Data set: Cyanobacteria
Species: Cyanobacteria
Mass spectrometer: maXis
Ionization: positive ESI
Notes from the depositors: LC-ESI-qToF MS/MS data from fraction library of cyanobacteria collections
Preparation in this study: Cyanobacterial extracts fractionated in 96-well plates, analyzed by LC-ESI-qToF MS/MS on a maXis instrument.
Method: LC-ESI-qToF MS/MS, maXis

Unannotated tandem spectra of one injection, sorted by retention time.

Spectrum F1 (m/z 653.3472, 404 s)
strong (>30%): 651.419 651.297 650.404 632.455 568.522 557.866 553.286 453.164 434.048 430.852 412.837 409.076 384.844 368.140 331.103 314.274 235.133 221.069

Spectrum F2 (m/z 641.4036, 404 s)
strong (>30%): 639.406 639.281
medium (5-30%): 641.410 621.272 621.237 575.227 547.538 547.251 535.227 513.195 504.214 503.183 493.259 445.233 423.149 404.876 399.356 133.091

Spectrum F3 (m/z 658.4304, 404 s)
strong (>30%): 656.439 656.258 655.274 654.426 639.427 581.826 553.235 546.746 543.721 538.276 531.236 519.972 517.225 516.211 447.748 429.177 249.226 98.973

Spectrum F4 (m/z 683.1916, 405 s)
strong (>30%): 583.249 582.246 567.222 553.245
medium (5-30%): 619.458 619.440 584.254 569.228 568.226 565.240 555.248 554.251 539.220 533.221 522.222 506.229 389.174 271.261

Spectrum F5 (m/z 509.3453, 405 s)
strong (>30%): 507.330
medium (5-30%): 432.043 387.257 381.189 372.146 328.209 327.239 327.205 315.294 301.174 288.924 283.178 243.126 228.240 177.112 133.087 111.116 111.043

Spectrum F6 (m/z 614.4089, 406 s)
strong (>30%): 612.459 612.376 611.402 597.451 556.784 554.476 551.756 538.230 534.252 519.254 502.871 495.852 443.458 389.053 353.281 264.268 226.949 158.971

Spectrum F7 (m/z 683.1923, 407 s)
strong (>30%): 583.252 582.247 568.227 567.221 553.245
medium (5-30%): 679.442 668.257 635.397 619.436 566.241 555.339 555.249 554.246 539.231 533.213 511.240 226.952 177.109

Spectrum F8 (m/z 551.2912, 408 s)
strong (>30%): 548.373 529.717 498.814 487.358 466.258 457.373 451.772 415.276 389.254 371.243 297.068 292.210 281.162 221.152 199.093 193.886 159.055 133.089

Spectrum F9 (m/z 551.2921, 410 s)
strong (>30%): 549.361 533.191 516.533 504.776 503.324 487.357 470.993 465.248 449.861 425.222 371.232 271.259 222.148 221.141 178.120 177.113 133.088
medium (5-30%): 360.180

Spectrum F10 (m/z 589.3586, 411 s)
strong (>30%): 587.424 587.339 587.303 586.480 571.778 554.491 546.645 519.523 515.904 486.010 479.829 446.885 446.145 412.760 301.147 226.948 189.064 121.076

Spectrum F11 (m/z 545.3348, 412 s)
strong (>30%): 543.392 543.243 507.516 503.341 502.274 498.502 490.491 455.302 415.283 387.747 301.112 286.188 281.029 272.949 235.134 205.051 134.088 107.965

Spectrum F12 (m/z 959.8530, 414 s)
strong (>30%): 893.619 885.841 884.112 877.690 868.609 868.474 862.700 860.656 806.204 786.009 746.137 733.436 631.305 566.209 530.253 416.940 265.159 204.146

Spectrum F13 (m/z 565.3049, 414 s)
strong (>30%): 552.225 522.959 493.215 477.534 465.252 449.152 448.490 415.215 400.849 352.825 319.231 289.162 287.148 191.111 162.003 156.950 149.133 133.057

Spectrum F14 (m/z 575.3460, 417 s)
strong (>30%): 570.071 559.734 557.504 556.692 530.120 502.654 498.787 492.014 488.822 449.393 440.362 437.185 422.756 370.923 309.204 226.959 189.127 135.074

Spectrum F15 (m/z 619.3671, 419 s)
strong (>30%): 617.483 611.198 601.766 600.429 598.835 587.699 559.748 491.757 415.844 347.050 334.251 288.918 268.932 266.275 220.936 169.091 103.929 94.069

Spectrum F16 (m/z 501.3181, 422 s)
strong (>30%): 499.377 496.913 493.726 441.294 421.231 419.326 379.161 375.742 363.152 350.891 332.075 304.688 235.136 189.170 174.029 173.911 158.964 156.104

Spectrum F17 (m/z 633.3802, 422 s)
strong (>30%): 614.483 594.843 585.222 495.565 494.981 389.329 377.044 362.921 359.142 349.178 343.230 311.262 309.911 308.238 306.821 240.132 201.123 179.785

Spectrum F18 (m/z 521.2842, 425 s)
strong (>30%): 519.366 518.373 518.058 509.504 498.488 451.242 449.451 441.842 425.346 327.201 314.095 283.100 278.143 200.105 168.052 133.087 113.136 95.091

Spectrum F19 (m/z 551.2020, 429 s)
strong (>30%): 549.405 548.410 547.407 534.289 533.264 524.291 524.259 490.989 464.166 450.663 448.237 445.195 423.837 418.879 362.177 332.202 275.048 175.102

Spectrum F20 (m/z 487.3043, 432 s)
strong (>30%): 485.734 465.210 446.146 439.765 433.286 424.175 406.685 404.284 385.274 341.713 316.159 312.851 293.248 288.932 226.945 210.182 204.180 144.074

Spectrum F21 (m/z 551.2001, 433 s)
strong (>30%): 548.602 547.414 533.268 523.259 509.244 505.258 496.297 487.868 482.266 480.296 466.232 465.231 460.243 452.720 436.274 422.208 316.247 250.775

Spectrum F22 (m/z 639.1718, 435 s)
strong (>30%): 637.280 637.225 635.457 629.846 621.269 614.174 578.271 566.243 539.228 538.217 493.179 489.219 480.851 334.205 305.926 305.237 285.115 107.092

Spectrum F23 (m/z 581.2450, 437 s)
strong (>30%): 579.383 567.447 494.269 421.241
medium (5-30%): 552.300 547.344 524.262 519.705 516.859 507.781 470.864 422.227 371.229 355.196 349.234 219.185 179.171 134.088

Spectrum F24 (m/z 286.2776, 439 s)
strong (>30%): 284.298 260.112 220.936 205.174
medium (5-30%): 284.336 269.167 269.113 262.092 255.111 245.086 235.151 233.932 217.984 186.239 180.014 159.811 159.150 140.166

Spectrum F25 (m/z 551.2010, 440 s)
strong (>30%): 549.253 548.423 533.253 523.268 505.260 493.260 464.219 463.215 461.234 440.796 232.136
medium (5-30%): 548.343 517.248 504.520 462.257 436.814 435.729 268.945

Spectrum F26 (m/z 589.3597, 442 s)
strong (>30%): 587.406 552.711 550.304 545.821 542.960 535.219 530.175 521.603 466.674 441.202 419.089 405.421 396.838 360.872 335.264 277.148 226.950 182.039

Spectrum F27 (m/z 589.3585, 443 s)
strong (>30%): 581.251 572.499 562.006 547.315 529.529 524.785 517.818 510.799 503.211 492.234 485.825 475.813 429.886 332.224 329.208 305.251 263.133 135.057

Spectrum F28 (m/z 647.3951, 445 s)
strong (>30%): 645.413 645.270 644.897 644.370 615.269 609.236 608.028 597.297 595.746 592.162 587.849 581.217 536.791 417.168 341.242 304.889 250.277 99.042

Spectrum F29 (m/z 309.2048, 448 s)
strong (>30%): 307.693 307.149 307.030 284.909 270.236 270.171 267.928 265.963 265.101 263.105 258.099 226.952 214.932 182.009 175.047 123.120 119.085 117.835

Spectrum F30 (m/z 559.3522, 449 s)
strong (>30%): 557.325 555.843 411.741 356.910 226.950 221.140
medium (5-30%): 539.015 535.025 492.082 485.794 464.796 288.968 288.930 271.038 243.943 237.192 211.205 188.921

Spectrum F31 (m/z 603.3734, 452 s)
strong (>30%): 599.870 571.330 570.731 570.450 564.239 561.920 560.034 528.823 523.331 506.660 469.128 430.910 425.346 376.170 371.145 311.257 270.982 226.953

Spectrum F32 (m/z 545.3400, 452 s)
strong (>30%): 525.856 506.950 498.515 498.204 469.231 460.929 381.287 369.257 349.140 263.127 237.069 228.932 226.952 218.125

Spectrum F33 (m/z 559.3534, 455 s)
strong (>30%): 557.332 555.830 537.001 534.642 531.357 526.851 516.956 514.805 513.717 465.830 377.259 376.891 363.105 349.039 288.929 267.201 226.979 218.919

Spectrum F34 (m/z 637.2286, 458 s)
strong (>30%): 635.463 634.490 634.442 634.311 633.449 633.420 584.903 561.249 552.231 548.284 525.209 437.285 430.917 362.932 226.951
medium (5-30%): 457.760 374.123 158.964

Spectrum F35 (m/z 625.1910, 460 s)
strong (>30%): 623.415 623.280 607.265 606.287 564.269 561.209 534.224 533.218 519.199 476.235 424.898 415.251 358.260 356.912 327.204 288.929 242.919 226.952

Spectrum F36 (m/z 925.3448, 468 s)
strong (>30%): 923.017 922.010
medium (5-30%): 921.525 872.749 871.867 854.377 832.377 828.751 790.001 767.366 706.185 622.220 619.284 558.294 458.868 361.905 247.937 184.072

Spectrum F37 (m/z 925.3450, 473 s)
strong (>30%): 923.016 922.007
medium (5-30%): 891.246 879.419 848.371 789.992 785.350 779.265 771.781 767.382 749.794 702.292 701.633 603.599 570.979 565.949 565.414 219.105

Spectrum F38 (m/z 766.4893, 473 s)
strong (>30%): 755.791 753.598 752.598 752.488 692.510 631.420 619.512 590.554 589.447 583.393 572.539 563.045 556.804 492.878 437.318 362.931 262.258 158.962

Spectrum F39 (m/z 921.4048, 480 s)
strong (>30%): 918.625 885.833 883.412 863.119 848.567 795.388 779.953 749.346 692.650 682.774 657.731 625.246 585.760 565.957 510.830 438.779 387.049 370.689

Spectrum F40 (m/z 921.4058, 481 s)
strong (>30%): 880.736 876.806 848.418 834.831 801.227 792.411 789.987 786.935 718.985 677.961 565.120 544.000 539.238 417.949 288.915 286.983 243.099 239.173

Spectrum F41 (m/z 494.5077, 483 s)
strong (>30%): 492.294 480.401 479.389 464.171 462.800 445.713 441.755 433.025 421.174 382.747 367.157 362.919 294.145 288.926 240.271 226.954 140.964 133.093

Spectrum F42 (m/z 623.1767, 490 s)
strong (>30%): 579.258 537.246 536.241 492.212 491.211
medium (5-30%): 621.397 621.129 563.231 551.270 519.239 502.234 501.220 479.239 478.233 477.225 424.358 418.991 227.102

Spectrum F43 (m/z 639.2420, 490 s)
strong (>30%): 611.283 608.298 580.297 579.295 567.285 565.279 554.294 553.274 552.282 552.271 546.217 506.870 494.728 476.256 466.567 419.170 306.243 173.101

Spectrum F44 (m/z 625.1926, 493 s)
strong (>30%): 623.250
medium (5-30%): 623.332 567.251 566.238 565.244 539.261 538.255 537.249 536.248 523.230 504.238 493.260 477.274 467.243 466.238 465.233 451.209 356.907

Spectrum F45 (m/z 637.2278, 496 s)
strong (>30%): 635.463 562.254 561.251
medium (5-30%): 635.240 634.462 634.432 592.258 561.558 536.279 488.826 472.726 458.237 430.921 362.937 335.147 226.951 195.066 127.011

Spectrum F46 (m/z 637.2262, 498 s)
strong (>30%): 621.294 616.504 606.365 562.247 561.247 534.255 503.212 430.912 167.192
medium (5-30%): 570.956 548.259 528.431 515.294 510.107 422.265 418.201 241.104 226.953

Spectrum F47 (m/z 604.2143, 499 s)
strong (>30%): 604.220 602.458 602.278 601.374 601.271 585.477 557.222 546.305 540.871 520.921 502.814 469.209 433.262 352.178 334.102 305.188 300.176 121.101

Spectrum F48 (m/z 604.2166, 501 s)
strong (>30%): 602.459 602.363 602.265 601.411 601.369 587.234 583.532 542.300 467.243 352.173 334.247 318.189 300.186 280.268 252.998 226.956 184.891 141.169

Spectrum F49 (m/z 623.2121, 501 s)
strong (>30%): 559.230 551.264 550.249 549.226 532.245 531.236 515.244 507.282 506.229 505.259 504.257 503.240 478.225 477.229 476.223 475.253 474.242 462.208

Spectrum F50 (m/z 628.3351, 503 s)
strong (>30%): 625.295 624.285
medium (5-30%): 626.289 623.288 587.266 581.215 562.248 560.242 555.240 552.284 537.222 533.243 532.235 517.253 505.246 493.214 457.202 432.258

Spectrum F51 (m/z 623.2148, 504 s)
strong (>30%): 605.276 560.237 559.233 552.266 551.263 550.256 549.248 533.251 532.241 531.238 521.252 515.244 503.244 485.236 476.221
medium (5-30%): 606.280 517.222 477.228

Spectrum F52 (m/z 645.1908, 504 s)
strong (>30%): 621.188 584.249 582.220 555.237 554.221 543.245 538.227 537.231 529.266 529.158 518.201 500.209 373.342 366.135 358.245 331.096 312.900 258.896

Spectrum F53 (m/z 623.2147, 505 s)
strong (>30%): 605.273 560.239 559.235 551.265 550.258 549.251 532.243 531.237 515.247 503.246
medium (5-30%): 606.281 577.242 552.266 533.250 504.246 486.208 485.235 477.229

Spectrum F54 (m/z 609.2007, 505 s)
strong (>30%): 592.265 591.260 560.235 559.233 550.259 549.250 532.241 531.240 516.245 515.244 503.242 485.234 477.233 476.220 475.211
medium (5-30%): 551.258 521.242 486.218

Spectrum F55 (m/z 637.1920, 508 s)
strong (>30%): 537.244 536.238 492.213 491.209
medium (5-30%): 637.197 634.439 619.245 565.282 564.227 538.243 525.254 505.204 502.235 477.230 463.210 447.261 433.236 226.949

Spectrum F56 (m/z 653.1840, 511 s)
strong (>30%): 651.285 650.425
medium (5-30%): 651.412 645.764 581.303 566.273 557.170 553.237 552.223 529.217 524.844 507.197 362.948 329.176 267.286 226.953 224.918 208.149

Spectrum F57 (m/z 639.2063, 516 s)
strong (>30%): 637.267
medium (5-30%): 565.245 549.237 548.240 547.232 538.255 537.249 522.261 503.239 495.270 494.263 492.216 466.228 465.230
weak (<5%): 539.262 523.231 493.261 226.955

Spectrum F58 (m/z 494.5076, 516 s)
strong (>30%): 492.525 492.265 491.333 490.575 480.780 480.217 478.369 426.283 381.287 364.978 357.894 308.056 290.931 288.922 243.303 226.955 149.108 84.913

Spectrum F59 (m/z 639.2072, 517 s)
strong (>30%): 637.267
medium (5-30%): 565.241 563.227 547.232 539.265 538.257 521.249 503.241 466.234 451.213 226.959
weak (<5%): 550.216 523.241 501.234 494.263 475.212 465.226 452.215

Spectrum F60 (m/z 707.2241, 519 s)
strong (>30%): 705.478 634.265 615.247 226.955
medium (5-30%): 703.600 689.291 637.888 629.440 625.133 616.587 597.832 577.255 514.756 495.573 442.369 320.230 308.916 184.899

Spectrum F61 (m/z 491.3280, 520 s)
strong (>30%): 489.812 489.781 489.303 488.347 484.268 478.221 406.174 375.846 373.207 334.833 319.725 310.864 288.921 270.328 239.130 225.139 198.083 125.129

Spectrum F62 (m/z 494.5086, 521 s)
strong (>30%): 492.392 491.385 394.210 288.923 226.953
medium (5-30%): 485.344 451.329 424.920 386.459 373.185 362.921 356.903 229.084 210.122 209.911 188.101 164.031 117.091

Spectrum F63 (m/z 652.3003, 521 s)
strong (>30%): 650.408 650.370 649.260 628.333 610.253 603.232 572.369 439.761 367.077 358.848 357.149 351.253 307.093 227.973 226.950 150.092 113.060 59.046

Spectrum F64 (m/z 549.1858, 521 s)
strong (>30%): 547.350 534.221 521.255 520.109 518.834 518.630 518.317 504.221 479.328 439.243 425.835 422.863 405.225 384.755 368.180 277.138 253.134 158.934

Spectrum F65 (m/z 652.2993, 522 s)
strong (>30%): 649.396 649.294 636.453 613.028 611.398 599.248 569.243 536.204 521.925 463.244 389.265 386.975 373.266 358.440 310.061 306.089 226.952 158.965

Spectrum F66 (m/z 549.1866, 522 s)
strong (>30%): 535.366 527.995 524.260 523.294 522.242 521.251 521.199 520.214 519.771 505.168 491.251 477.241 382.290 376.761 373.264 261.065 252.159 192.075

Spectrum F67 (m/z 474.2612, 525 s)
strong (>30%): 472.368 472.329 472.255 471.364
medium (5-30%): 472.186 471.045 462.051 439.273 434.750 428.200 409.177 395.270 340.132 294.213 274.167 263.134 163.949 101.031

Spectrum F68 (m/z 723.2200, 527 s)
strong (>30%): 721.474 696.270 689.124 678.278 652.367 649.259 623.280 621.278 605.272 565.138 537.264 501.230 497.441 477.264 466.893 362.931 311.307 226.953

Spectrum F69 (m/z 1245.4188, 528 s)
strong (>30%): 624.288 623.286
medium (5-30%): 625.288
weak (<5%): 606.273 605.275

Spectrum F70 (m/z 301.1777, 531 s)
strong (>30%): 258.251 257.250 240.237
medium (5-30%): 299.145 278.130 276.263 276.165 265.902 262.247 259.251 258.285 251.121 241.154 239.241 191.125 154.130 124.125 104.913

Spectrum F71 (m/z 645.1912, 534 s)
strong (>30%): 546.616 537.231 533.244 470.255 437.174 367.168 263.130 226.952
medium (5-30%): 643.251 581.218 537.278 519.228 473.332 468.219 447.260 383.198 373.265 254.199

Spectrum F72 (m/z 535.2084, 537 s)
strong (>30%): 533.252 508.280 507.273 506.239 505.272 463.284 447.217 436.257 435.255 434.244 433.203
medium (5-30%): 474.232 462.289 462.240 461.231 449.222 448.221 225.115

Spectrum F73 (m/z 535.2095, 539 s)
strong (>30%): 533.255 507.277 447.220 435.256
medium (5-30%): 520.243 508.278 506.233 492.261 474.244 463.288 462.241 461.233 448.224 436.258 434.246 434.208 433.203 419.221

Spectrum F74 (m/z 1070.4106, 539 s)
strong (>30%): 536.274 535.270
medium (5-30%): 537.280 534.258 533.256
